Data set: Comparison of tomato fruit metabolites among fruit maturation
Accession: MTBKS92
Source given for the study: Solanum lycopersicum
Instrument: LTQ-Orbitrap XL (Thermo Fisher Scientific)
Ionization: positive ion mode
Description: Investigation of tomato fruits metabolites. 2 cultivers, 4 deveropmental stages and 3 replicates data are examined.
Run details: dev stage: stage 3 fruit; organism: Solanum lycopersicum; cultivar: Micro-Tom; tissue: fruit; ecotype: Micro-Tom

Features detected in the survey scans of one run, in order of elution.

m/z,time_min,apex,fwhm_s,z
102.091,0.14,4.9e5,8,-
146.165,0.69,1.8e6,6,1
255.939,0.69,3.9e5,5,1
110.009,0.71,2.8e7,5,1
125.986,0.71,4.6e6,5,1
239.967,0.71,3.0e6,5,1
382.928,0.71,1.1e6,5,1
423.955,0.71,9.7e5,5,1
198.940,0.71,8.5e5,5,-
268.948,0.71,8.2e5,5,-
258.998,0.71,6.4e5,6,1
309.974,0.71,4.6e5,5,1
496.908,0.71,4.4e5,5,-
151.035,0.72,4.4e7,6,1
110.009,0.72,3.7e7,5,1
170.066,0.72,1.7e7,6,1
223.989,0.72,1.5e7,6,1
265.016,0.72,5.2e6,6,1
128.019,0.72,4.5e6,6,1
156.014,0.72,4.3e6,5,1
129.040,0.72,3.9e6,6,1
284.047,0.72,3.3e6,6,1
242.000,0.72,2.6e6,6,1
167.013,0.72,2.5e6,6,1
243.020,0.72,2.2e6,6,1
171.067,0.72,2.0e6,6,1
200.973,0.72,1.5e6,6,1
169.046,0.72,1.4e6,6,1
123.040,0.72,1.3e6,5,1
182.962,0.72,1.2e6,6,-
189.097,0.72,9.3e5,6,1
132.998,0.72,8.1e5,5,1
147.050,0.72,7.9e5,6,-
114.988,0.72,7.6e5,6,1
105.003,0.72,7.5e5,6,1
175.045,0.72,6.9e5,6,1
171.992,0.72,6.4e5,6,-
102.034,0.72,6.2e5,6,-
157.015,0.72,6.1e5,5,-
186.044,0.72,6.1e5,6,-
261.031,0.72,5.3e5,6,1
130.040,0.72,5.1e5,6,-
129.020,0.72,5.1e5,6,-
197.041,0.72,4.3e5,6,-
303.077,0.72,4.2e5,5,-
184.960,0.72,3.6e5,5,-
183.963,0.72,3.6e5,5,-
145.017,0.72,3.5e5,5,-
227.984,0.72,3.4e5,3,-
111.010,0.74,4.6e6,5,1
147.113,0.74,1.0e6,4,-
112.087,0.74,3.9e5,6,-
212.852,0.79,2.3e6,4,-
174.896,0.79,1.8e6,5,-
189.160,0.79,1.3e6,5,-
164.074,0.79,4.2e5,9,-
273.136,0.81,3.5e5,7,1
256.982,0.83,2.1e6,4,-
147.076,0.83,1.0e6,5,-
296.066,0.83,4.9e5,5,-
130.050,0.83,3.9e5,6,-
219.026,0.86,4.3e7,6,1
104.107,0.86,1.7e7,4,1
185.032,0.86,3.1e6,5,-
282.087,0.86,1.4e6,4,-
543.132,0.86,1.3e6,13,1
203.053,0.86,1.1e6,5,-
399.144,0.86,9.8e5,4,-
167.022,0.86,7.5e5,4,-
176.092,0.86,6.4e5,15,-
249.037,0.86,5.3e5,6,-
192.055,0.86,4.9e5,6,-
175.119,0.86,4.4e5,5,-
104.071,0.87,2.1e7,6,1
104.107,0.87,7.8e6,4,1
148.060,0.87,1.8e6,4,-
134.045,0.87,1.1e6,5,-
160.097,0.87,4.6e5,9,-
273.082,0.87,4.5e5,5,-
363.113,0.87,4.3e5,5,-
381.079,0.89,4.9e7,10,1
138.055,0.89,1.2e7,3,1
147.076,0.89,7.7e6,7,1
723.196,0.89,3.7e6,6,1
446.187,0.89,2.5e6,5,1
286.092,0.89,2.1e6,6,1
490.177,0.89,9.4e5,6,1
1065.312,0.89,8.1e5,5,-
365.105,0.89,6.8e5,12,1
489.193,0.89,3.5e5,5,-
244.093,0.91,2.9e6,5,1
116.071,0.91,7.3e5,6,-
131.118,0.91,6.3e5,3,-
161.092,0.91,6.3e5,5,-
205.118,0.91,4.6e5,5,-
124.039,0.91,4.6e5,5,-
134.081,0.91,4.4e5,6,-
282.120,0.91,4.4e5,5,-
189.123,0.91,4.3e5,5,-
308.091,0.93,1.5e7,5,1
348.070,0.93,6.8e6,5,1
268.104,0.93,2.6e6,5,1
476.161,0.93,2.1e6,13,1
118.086,0.93,1.8e6,7,1
112.051,0.93,1.7e6,5,-
361.053,0.93,1.6e6,12,1
130.086,0.93,8.4e5,6,-
256.082,0.93,7.4e5,5,-
251.070,0.93,6.8e5,6,-
179.049,0.93,6.5e5,3,-
284.099,0.93,5.9e5,5,-
915.223,0.93,5.4e5,10,-
184.073,0.93,4.8e5,9,-
339.155,0.93,4.6e5,5,-
289.092,0.93,4.6e5,17,-
332.134,0.93,4.4e5,5,-
174.076,0.93,4.1e5,5,-
650.207,0.93,4.0e5,5,-
204.087,0.93,3.9e5,14,-
148.060,0.95,3.8e6,7,1
130.050,0.95,3.1e6,8,1
325.113,0.95,2.5e6,18,-
127.039,0.95,1.2e6,16,1
145.050,0.95,9.8e5,9,-
175.024,0.95,9.3e5,12,-
230.990,0.97,3.7e7,9,1
104.071,0.97,4.8e6,6,-
134.045,0.97,3.5e6,9,1
163.060,0.97,1.0e6,14,-
182.081,0.97,1.0e6,6,1
573.106,0.97,9.6e5,12,1
215.016,0.97,9.6e5,8,1
121.065,0.97,7.6e5,8,1
423.017,0.97,6.8e5,8,1
116.034,0.97,5.0e5,10,-
133.061,0.97,3.8e5,10,-
102.055,0.97,3.6e5,18,-
147.077,0.99,5.3e6,5,-
138.091,0.99,6.4e5,8,1
407.031,0.99,5.6e5,16,1
460.973,0.99,3.8e5,9,-
557.120,1.01,8.9e5,11,1
587.094,1.01,6.1e5,13,1
611.062,1.01,4.8e5,8,1
899.236,1.01,3.9e5,9,1
395.067,1.01,3.6e5,14,-
147.076,1.03,6.3e6,10,-
360.150,1.07,5.4e6,17,1
343.123,1.07,1.6e6,18,1
145.050,1.07,1.0e6,6,1
198.097,1.07,8.9e5,20,1
180.087,1.07,8.2e5,24,1
589.070,1.09,3.4e5,16,1
121.122,1.19,5.1e5,14,-
340.124,1.21,1.8e6,9,1
235.180,1.21,1.5e6,16,-
177.039,1.26,1.1e6,7,1
121.122,1.28,5.9e5,62,-
150.058,1.28,5.9e5,4,-
662.214,1.28,3.6e5,7,1
308.091,1.30,2.1e7,7,1
210.061,1.30,2.1e7,8,1
193.034,1.30,1.1e7,8,1
348.070,1.30,7.5e6,5,1
179.048,1.30,8.7e5,5,-
251.070,1.30,8.4e5,7,-
364.065,1.30,7.8e5,7,1
244.093,1.30,5.1e5,5,-
222.097,1.30,3.8e5,5,-
112.051,1.30,3.7e5,5,-
276.108,1.30,3.7e5,7,-
133.032,1.30,3.7e5,7,-
130.050,1.32,1.2e6,6,1
132.102,1.32,1.0e6,18,-
147.029,1.32,1.0e6,7,1
129.018,1.32,8.8e5,7,-
162.076,1.32,7.1e5,6,-
157.013,1.32,4.8e5,7,-
188.092,1.32,3.5e5,8,1
175.024,1.34,5.1e6,6,1
438.981,1.37,1.0e6,15,1
132.102,1.39,2.6e6,4,-
409.019,1.39,1.0e6,15,1
245.077,1.39,7.2e5,7,1
102.091,1.39,5.1e5,46,-
437.973,1.39,4.7e5,15,-
284.134,1.41,1.2e6,7,1
176.055,1.46,5.7e5,10,1
132.102,1.48,7.0e6,6,-
182.081,1.51,2.2e6,7,1
188.055,1.51,5.0e5,10,1
165.055,1.51,4.1e5,7,1
121.065,1.55,1.1e6,5,-
138.091,1.55,8.9e5,5,-
294.118,1.57,5.3e5,9,1
138.091,1.59,2.3e6,4,1
268.104,1.61,2.2e7,9,1
132.102,1.61,9.7e6,11,1
269.101,1.61,3.9e5,9,-
121.065,1.63,3.1e6,6,1
138.091,1.65,2.6e6,6,1
339.155,1.65,7.3e5,9,1
253.128,1.77,2.4e6,12,1
270.155,1.77,1.1e6,13,1
160.076,1.77,4.4e5,38,-
284.099,1.82,2.5e6,11,1
152.057,1.82,1.1e6,11,1
115.039,1.85,5.0e5,7,-
102.091,1.94,5.0e5,18,-
277.092,1.97,1.1e6,13,1
115.039,1.97,8.1e5,10,1
452.176,2.07,7.3e5,16,-
160.076,2.32,9.5e5,7,-
224.076,2.35,3.5e5,21,-
177.102,2.49,1.8e6,14,-
160.076,2.54,3.0e6,13,1
177.102,2.59,2.6e6,9,1
102.091,2.59,5.4e5,6,-
160.076,2.62,3.2e6,8,1
166.086,2.64,3.4e6,6,-
120.081,2.64,7.1e5,6,-
120.081,2.71,1.3e6,4,-
120.081,2.78,1.5e6,8,1
166.086,2.81,7.2e6,12,1
102.091,2.86,6.1e5,32,-
103.112,2.89,3.5e5,135,-
121.122,2.92,6.3e5,37,1
121.122,3.23,5.9e5,8,-
102.091,3.30,5.8e5,23,-
103.112,3.43,3.5e5,19,-
103.112,3.79,3.4e5,20,-
102.091,3.85,5.5e5,20,-
121.122,4.01,6.2e5,18,-
102.091,4.28,5.8e5,12,-
102.091,4.41,6.6e5,35,-
121.122,4.47,5.9e5,23,-
121.122,4.53,5.3e5,10,-
102.091,4.95,5.9e5,18,-
631.198,5.18,4.5e5,16,1
102.091,5.22,6.2e5,16,-
382.171,5.28,7.6e5,21,1
220.118,5.28,4.2e5,21,1
102.091,5.31,6.5e5,10,-
102.091,5.38,6.3e5,6,-
102.091,5.66,6.6e5,30,-
193.134,5.66,4.8e5,17,1
312.165,5.66,4.0e5,23,1
102.091,5.94,6.1e5,7,-
284.197,6.00,1.1e6,23,1
205.097,6.18,8.5e6,8,-
188.071,6.18,4.1e6,8,-
205.097,6.25,1.2e7,11,1
189.074,6.25,6.7e5,10,1
409.187,6.27,7.6e5,15,1
189.074,6.29,6.3e5,8,1
446.250,6.41,4.2e5,28,1
251.139,6.49,1.5e6,15,1
102.091,6.51,6.3e5,19,-
156.654,6.63,5.0e5,16,2
102.091,6.66,6.3e5,14,-
165.167,6.66,6.0e5,12,2
329.327,6.66,4.2e5,16,1
293.150,6.71,5.6e5,19,1
416.239,6.93,4.5e5,21,1
298.097,7.12,8.9e5,12,1
422.202,7.12,8.5e5,24,1
121.122,7.12,3.5e5,211,-
161.107,7.18,4.3e5,5,-
161.107,7.24,2.1e6,11,-
102.091,7.26,6.6e5,31,-
144.081,7.29,2.9e6,11,1
144.081,7.36,3.7e6,10,1
161.107,7.41,2.2e6,14,-
254.186,7.46,8.6e5,16,1
309.144,7.53,1.3e6,17,1
444.207,7.56,6.4e5,16,1
102.091,7.65,6.6e5,21,-
406.207,7.68,4.0e5,16,1
401.114,7.81,4.6e5,19,1
416.239,7.90,4.9e5,30,1
631.198,7.94,3.8e5,12,1
102.091,8.16,6.7e5,9,-
346.150,8.19,1.4e6,16,1
323.160,8.25,5.0e5,16,1
362.145,8.28,4.7e5,17,1
372.213,8.37,3.8e5,13,1
266.162,8.53,6.5e5,13,2
102.091,8.56,7.2e5,30,-
464.176,8.66,1.7e6,15,1
406.171,8.74,3.8e5,18,1
450.197,8.81,2.1e6,15,1
362.145,8.81,3.8e5,15,1
462.233,9.00,1.4e6,15,1
445.207,9.00,7.6e5,15,1
265.143,9.00,7.5e5,15,1
427.196,9.00,5.1e5,15,1
102.091,9.14,7.2e5,29,-
335.134,9.17,5.8e5,16,1
370.171,9.17,3.5e5,16,1
344.134,9.24,6.4e6,16,1
293.150,9.24,4.1e6,14,1
325.113,9.38,3.5e5,14,1
480.171,9.41,3.7e6,16,1
127.039,9.59,4.7e5,16,-
517.155,9.59,4.6e5,16,1
265.155,9.80,4.1e6,12,1
430.228,9.83,5.8e5,12,1
376.160,9.92,7.5e5,15,1
984.356,10.11,5.3e5,11,1
145.050,10.14,5.5e5,19,-
102.091,10.20,7.6e5,70,-
163.039,10.23,7.7e5,7,-
822.303,10.26,4.5e5,12,1
163.039,10.36,4.1e6,7,-
406.207,10.43,2.4e6,17,1
209.117,10.43,1.6e6,16,1
102.091,10.43,6.4e5,7,-
355.102,10.46,3.1e7,19,1
372.129,10.46,3.7e6,16,1
726.224,10.46,1.9e6,13,1
164.042,10.48,5.4e5,19,1
420.186,10.60,4.7e6,11,1
438.233,10.67,5.0e5,13,1
323.160,10.69,2.6e6,12,1
102.091,10.69,7.1e5,29,-
102.091,10.75,5.6e5,5,-
436.181,10.80,9.9e5,15,1
370.171,10.86,1.4e6,16,1
335.134,10.86,7.1e5,16,1
353.144,10.89,5.5e5,16,1
209.117,10.92,3.5e5,12,1
102.091,10.95,6.7e5,7,-
127.039,10.95,5.0e5,11,-
406.207,10.95,4.9e5,14,1
354.176,11.01,1.5e6,13,1
102.091,11.07,6.8e5,9,-
404.155,11.16,5.1e5,11,1
102.091,11.19,7.6e5,8,-
464.213,11.32,4.5e5,12,1
177.167,11.32,4.3e5,7,-
177.167,11.40,3.8e6,5,2
203.223,11.40,7.8e5,5,1
160.141,11.40,4.8e5,6,2
151.112,11.40,4.7e5,5,-
445.182,11.40,4.5e5,13,1
168.654,11.44,2.1e6,11,2
177.167,11.46,4.0e6,8,2
353.327,11.46,3.5e6,12,1
151.112,11.46,5.4e5,10,1
160.141,11.46,5.1e5,10,2
195.065,11.49,1.1e6,12,1
357.118,11.49,5.7e5,14,1
127.039,11.61,4.7e5,42,-
178.175,11.63,5.2e5,8,2
387.201,11.66,9.6e5,16,1
102.091,11.69,7.1e5,27,-
207.138,11.69,3.9e5,16,1
355.343,11.69,3.5e5,16,1
400.218,11.72,2.0e6,12,1
355.102,11.72,5.4e5,15,1
372.129,11.72,4.4e5,13,1
406.207,11.74,2.1e6,22,1
227.128,11.74,1.1e6,14,1
389.180,11.74,4.2e5,12,1
168.654,11.86,4.8e5,12,-
340.160,11.86,3.5e5,14,1
225.148,11.92,4.0e5,12,1
404.228,11.92,3.7e5,14,1
444.165,12.12,7.2e5,13,1
462.176,12.12,6.4e5,13,1
145.050,12.12,5.3e5,21,-
225.076,12.18,4.8e5,13,1
773.213,12.21,9.9e5,9,1
145.050,12.33,5.7e5,7,-
540.229,12.43,7.7e5,11,1
264.147,12.46,4.1e5,12,2
307.176,12.54,3.2e6,11,1
145.050,12.54,5.9e5,17,1
102.091,12.65,7.5e5,42,1
408.223,12.65,4.8e5,22,1
596.218,12.65,4.2e5,12,1
464.176,12.80,2.1e6,12,1
145.050,12.85,6.6e5,18,-
219.149,12.85,5.6e5,14,1
127.039,12.88,5.9e5,80,-
102.091,12.91,7.4e5,40,-
462.176,13.01,4.3e5,11,1
434.202,13.07,1.4e6,13,1
145.050,13.13,5.7e5,9,-
339.107,13.13,4.0e5,13,1
492.186,13.34,9.6e5,13,1
474.176,13.34,8.6e5,11,1
145.050,13.40,5.6e5,11,-
127.039,13.40,5.1e5,11,-
412.218,13.49,5.5e5,11,1
757.218,13.58,8.5e5,11,1
321.192,13.61,5.3e5,11,1
145.050,13.64,5.9e5,17,-
230.102,13.64,4.4e5,15,-
127.039,13.70,5.1e5,18,-
